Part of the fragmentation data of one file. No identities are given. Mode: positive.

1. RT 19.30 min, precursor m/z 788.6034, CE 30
m/z | Height
263.1386 | 100
70.0647 | 98
110.0709 | 73
72.0804 | 21
264.1422 | 16
310.1390 | 10
421.7010 | 7
213.0866 | 5
86.0959 | 5
527.7413 | 4
464.2145 | 4
71.0679 | 4
111.0740 | 4
372.1666 | 4
311.1348 | 4
273.1340 | 3
350.1459 | 3
155.0808 | 3
577.2763 | 3
322.1510 | 3
528.2419 | 3
422.2019 | 3

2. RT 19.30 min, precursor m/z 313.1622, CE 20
m/z | Height
313.1621 | 100
248.9004 | 8
266.9110 | 5
120.0805 | 2
85.0282 | 2
91.0540 | 1
253.1433 | 1
230.8899 | 1
254.0234 | 1
220.9052 | 1

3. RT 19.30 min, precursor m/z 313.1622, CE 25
m/z | Height
313.1621 | 100
248.9004 | 9
85.0282 | 7
266.9110 | 6
120.0806 | 4
220.9055 | 3
238.9162 | 2
91.0541 | 2
253.1434 | 1
192.9104 | 1
151.1115 | 1
60.0806 | 1
210.9210 | 1
84.9595 | 1
230.8898 | 1
109.1010 | 1
123.1167 | 1
149.0232 | 1
57.0697 | 1
81.0697 | 1
181.0833 | 1
254.0233 | 1

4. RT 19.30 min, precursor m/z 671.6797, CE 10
m/z | Height
671.6794 | 100
397.2806 | 92
369.2856 | 35
398.2838 | 18
284.1966 | 16
227.1752 | 13
199.1802 | 7
370.2894 | 6
263.1385 | 4
577.2754 | 3
86.0961 | 3
539.5883 | 2
399.2859 | 2
539.9229 | 2
285.1996 | 2
577.7754 | 1
228.1787 | 1

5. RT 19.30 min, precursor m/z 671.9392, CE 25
m/z | Height
72.0812 | 100
228.1344 | 60
117.1025 | 46
229.1548 | 45
70.0654 | 36
211.1079 | 30
233.1286 | 26
261.1235 | 20
194.0814 | 8
200.1395 | 6
55.0546 | 6
86.0968 | 5
230.1587 | 5
73.0845 | 4
136.0760 | 4
234.1320 | 3
374.2074 | 3
489.2352 | 3
132.1022 | 3
129.1024 | 3
262.1271 | 3
212.1115 | 3

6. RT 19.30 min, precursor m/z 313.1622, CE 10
m/z | Height
313.1620 | 100
248.9003 | 7
266.9109 | 4
271.9164 | 1
230.8899 | 1
289.9272 | 1
91.0540 | 1

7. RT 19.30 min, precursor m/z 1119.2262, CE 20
m/z | Height
228.1345 | 100
229.1549 | 57
72.0812 | 48
117.1026 | 27
211.1081 | 27
1043.8501 | 11
1044.1844 | 10
1119.2278 | 10
229.1382 | 8
358.1975 | 7
132.1023 | 7
1043.5159 | 7
200.1396 | 7
230.1587 | 6
70.0656 | 6
340.1867 | 5
489.2341 | 4
1044.5190 | 4
261.1239 | 3
374.2077 | 3
212.1116 | 3
601.3340 | 2

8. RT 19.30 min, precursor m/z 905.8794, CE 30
m/z | Height
166.0536 | 100
217.0823 | 39
329.1169 | 24
288.1194 | 21
276.1017 | 18
201.0874 | 18
136.0761 | 17
316.1144 | 17
189.0874 | 15
56.0500 | 13
74.0241 | 12
496.1883 | 11
514.2000 | 10
386.1385 | 8
75.0267 | 8
86.0969 | 7
333.1230 | 7
270.1089 | 7
165.0697 | 7
385.1353 | 6
102.0554 | 6
149.0271 | 6

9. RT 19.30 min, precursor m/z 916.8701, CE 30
m/z | Height
217.0822 | 100
166.0536 | 60
288.1193 | 45
189.0873 | 43
201.0873 | 34
316.1142 | 34
86.0969 | 16
329.1168 | 14
270.1088 | 13
136.0761 | 12
385.1355 | 12
102.0554 | 11
173.0924 | 9
514.1764 | 9
417.1619 | 9
245.0772 | 8
171.0768 | 8
199.0717 | 8
154.0502 | 8
74.0241 | 7
298.1036 | 7
256.0931 | 7

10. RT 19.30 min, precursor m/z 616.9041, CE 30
m/z | Height
189.0872 | 100
217.0821 | 66
154.0501 | 28
171.0766 | 27
60.0448 | 25
126.0552 | 22
102.0552 | 12
144.0658 | 7
288.1192 | 7
190.0908 | 6
173.0923 | 6
86.0968 | 5
201.0872 | 5
155.0818 | 5
218.0858 | 4
172.0607 | 4
187.1080 | 4
87.0556 | 3
84.0447 | 3
199.0716 | 3
166.0534 | 3
153.0661 | 3

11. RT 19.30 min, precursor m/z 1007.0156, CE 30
m/z | Height
284.1963 | 100
263.1385 | 80
70.0646 | 57
227.1749 | 47
199.1800 | 42
110.0707 | 40
86.0959 | 37
155.0809 | 25
369.2855 | 19
285.1999 | 11
418.2081 | 11
310.1393 | 11
264.1423 | 9
127.0860 | 8
382.1872 | 8
400.1973 | 7
464.2137 | 7
235.1184 | 7
143.1173 | 6
268.1651 | 5
409.2077 | 5
252.1338 | 5

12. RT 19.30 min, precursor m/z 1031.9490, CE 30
m/z | Height
215.1394 | 100
344.1818 | 76
187.1445 | 73
385.1356 | 56
664.2572 | 39
120.0812 | 39
70.0656 | 33
472.1675 | 28
280.1295 | 18
359.1386 | 18
270.1087 | 17
213.0873 | 17
532.2040 | 17
133.0612 | 16
504.2092 | 15
86.0969 | 14
367.1251 | 11
665.2597 | 11
197.1288 | 10
263.1030 | 10
345.1850 | 10
472.2228 | 10

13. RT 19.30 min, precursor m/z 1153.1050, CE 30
m/z | Height
129.0973 | 100
171.1081 | 99
259.0881 | 93
86.0913 | 78
561.2962 | 77
143.1130 | 69
300.1510 | 60
558.2375 | 48
84.0757 | 48
388.1313 | 44
429.1936 | 42
241.0775 | 37
411.1837 | 32
433.2006 | 29
242.1456 | 28
102.0499 | 28
370.1207 | 27
540.2270 | 23
372.1715 | 22
243.1296 | 22
671.3222 | 21
562.2990 | 17

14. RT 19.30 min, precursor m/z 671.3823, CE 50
m/z | Height
671.3820 | 100
70.0629 | 3
110.0691 | 2
86.0943 | 2
111.0394 | 1
84.0421 | 1

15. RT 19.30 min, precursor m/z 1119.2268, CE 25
m/z | Height
72.0814 | 100
228.1347 | 98
229.1551 | 86
117.1028 | 57
211.1082 | 40
70.0657 | 20
261.1239 | 13
132.1024 | 13
233.1289 | 11
200.1398 | 9
230.1587 | 9
194.0816 | 7
340.1869 | 6
489.2338 | 6
374.2077 | 6
209.0927 | 5
358.1976 | 5
86.0970 | 4
212.1117 | 4
73.0846 | 4
604.2620 | 3
55.0548 | 3

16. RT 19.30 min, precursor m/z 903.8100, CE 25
m/z | Height
263.1386 | 100
70.0647 | 56
155.0810 | 21
254.1495 | 15
110.0708 | 14
264.1421 | 13
86.0960 | 10
464.2135 | 7
400.1975 | 5
310.1395 | 5
490.7982 | 4
72.0803 | 4
382.1872 | 3
418.2081 | 3
367.2332 | 3
409.2077 | 3
339.2385 | 3
527.7406 | 3
421.7006 | 3
127.0860 | 3
547.3405 | 2
235.1186 | 2

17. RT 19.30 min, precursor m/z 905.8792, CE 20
m/z | Height
166.0536 | 100
514.1987 | 24
329.1168 | 23
386.1384 | 18
661.2320 | 16
217.0822 | 16
288.1193 | 15
603.2252 | 10
417.1619 | 10
136.0760 | 9
585.2143 | 8
532.1886 | 8
201.0873 | 7
316.1142 | 7
496.1886 | 6
510.2021 | 6
276.1015 | 5
895.3326 | 5
74.0241 | 5
567.2238 | 5
690.2573 | 5
785.3319 | 5

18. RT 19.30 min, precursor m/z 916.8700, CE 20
m/z | Height
166.0535 | 100
217.0821 | 51
288.1191 | 41
329.1167 | 32
916.8689 | 25
417.1616 | 23
386.1381 | 22
532.1884 | 21
603.2251 | 20
316.1141 | 19
201.0872 | 18
585.2139 | 17
785.3305 | 17
189.0872 | 15
536.1785 | 14
683.2135 | 13
514.1823 | 12
408.1199 | 11
803.3413 | 11
672.2467 | 11
690.2575 | 10
767.3211 | 9

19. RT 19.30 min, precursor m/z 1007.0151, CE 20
m/z | Height
284.1963 | 100
369.2854 | 72
263.1385 | 65
397.2803 | 33
227.1749 | 23
400.1973 | 16
808.8772 | 15
86.0959 | 14
370.2885 | 13
199.1800 | 12
809.3792 | 12
285.2000 | 12
70.0645 | 10
110.0708 | 8
264.1421 | 7
464.2137 | 7
381.2494 | 6
398.2839 | 6
382.1866 | 6
155.0809 | 4
809.8821 | 4
551.3547 | 4

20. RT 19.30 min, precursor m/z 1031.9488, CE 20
m/z | Height
344.1816 | 100
664.2569 | 98
215.1393 | 38
457.2655 | 34
665.2601 | 29
472.1670 | 16
280.1294 | 15
345.1850 | 14
187.1444 | 13
429.2707 | 13
385.1354 | 12
532.2039 | 10
120.0811 | 7
458.2689 | 7
133.0611 | 6
646.2454 | 6
647.2316 | 6
243.1341 | 5
504.2091 | 4
777.3413 | 4
263.1026 | 4
666.2616 | 3

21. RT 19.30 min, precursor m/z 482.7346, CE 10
m/z | Height
166.0864 | 100
482.7342 | 21
429.1976 | 17
294.1448 | 16
407.2289 | 15
171.1128 | 15
167.0896 | 8
120.0808 | 8
300.1557 | 7
143.1179 | 6
277.1186 | 5
400.1956 | 3
408.2322 | 2
295.1483 | 2
430.2020 | 2
473.7293 | 1
86.0964 | 1
390.2025 | 1
242.1501 | 1
129.0658 | 1

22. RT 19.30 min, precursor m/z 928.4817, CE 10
m/z | Height
928.4828 | 100
925.4803 | 13
925.2808 | 12
925.6786 | 9
925.0785 | 6
925.8763 | 4
924.8794 | 2
926.0816 | 2

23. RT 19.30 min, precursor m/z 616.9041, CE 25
m/z | Height
189.0872 | 100
217.0820 | 78
171.0766 | 22
154.0501 | 21
60.0448 | 19
126.0552 | 12
288.1192 | 8
190.0906 | 6
218.0856 | 6
102.0552 | 6
86.0967 | 5
201.0872 | 4
144.0657 | 3
172.0606 | 3
166.0533 | 3
173.0923 | 3
155.0816 | 3
199.0716 | 2
183.0764 | 2
70.0290 | 2
270.1084 | 2
87.0554 | 2

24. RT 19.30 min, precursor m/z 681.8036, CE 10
m/z | Height
681.8035 | 100
156.0746 | 1

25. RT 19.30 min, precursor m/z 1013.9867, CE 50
m/z | Height
70.0654 | 100
110.0716 | 74
86.0967 | 57
86.0604 | 16
171.0767 | 14
310.1401 | 13
213.0873 | 12
143.0818 | 10
127.0869 | 8
225.1237 | 7
263.1395 | 7
209.1037 | 7
350.1463 | 6
155.0818 | 6
352.1256 | 6
83.0607 | 5
197.1288 | 5
235.1193 | 5
143.1182 | 5
195.0768 | 4
68.0498 | 4
136.0760 | 4

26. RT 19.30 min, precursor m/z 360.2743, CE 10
m/z | Height
360.2744 | 100
336.8867 | 4
318.9768 | 2
318.8755 | 2
318.8999 | 1
354.8978 | 1
296.9222 | 1
336.8028 | 1
320.0117 | 1

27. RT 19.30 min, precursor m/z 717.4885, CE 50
m/z | Height
717.4875 | 100
70.0652 | 5
129.1022 | 2
110.0713 | 2
84.0808 | 2
86.0965 | 2
699.4771 | 1
120.0805 | 1
193.0947 | 1
173.1282 | 1
475.3252 | 1
235.1414 | 1
419.2634 | 1
590.4238 | 1
84.0443 | 1
320.1945 | 1
492.3513 | 1
474.2934 | 1
72.0807 | 1

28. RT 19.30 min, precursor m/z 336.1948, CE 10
m/z | Height
336.1947 | 100
103.0741 | 29
89.0584 | 18
210.1155 | 16
188.1023 | 15
232.1287 | 15
59.0478 | 14
133.0848 | 14
195.1101 | 14
217.1233 | 14
239.1365 | 12
173.0969 | 10
147.1005 | 9
254.1419 | 8
166.0891 | 8
151.0837 | 6
261.1497 | 6
144.0758 | 5
177.1112 | 4
276.1552 | 3
314.1815 | 3
283.1617 | 2

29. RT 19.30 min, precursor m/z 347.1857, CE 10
m/z | Height
347.1856 | 100
337.6988 | 1

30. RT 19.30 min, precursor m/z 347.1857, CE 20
m/z | Height
347.1857 | 100

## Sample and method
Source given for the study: Homo sapiens
Study: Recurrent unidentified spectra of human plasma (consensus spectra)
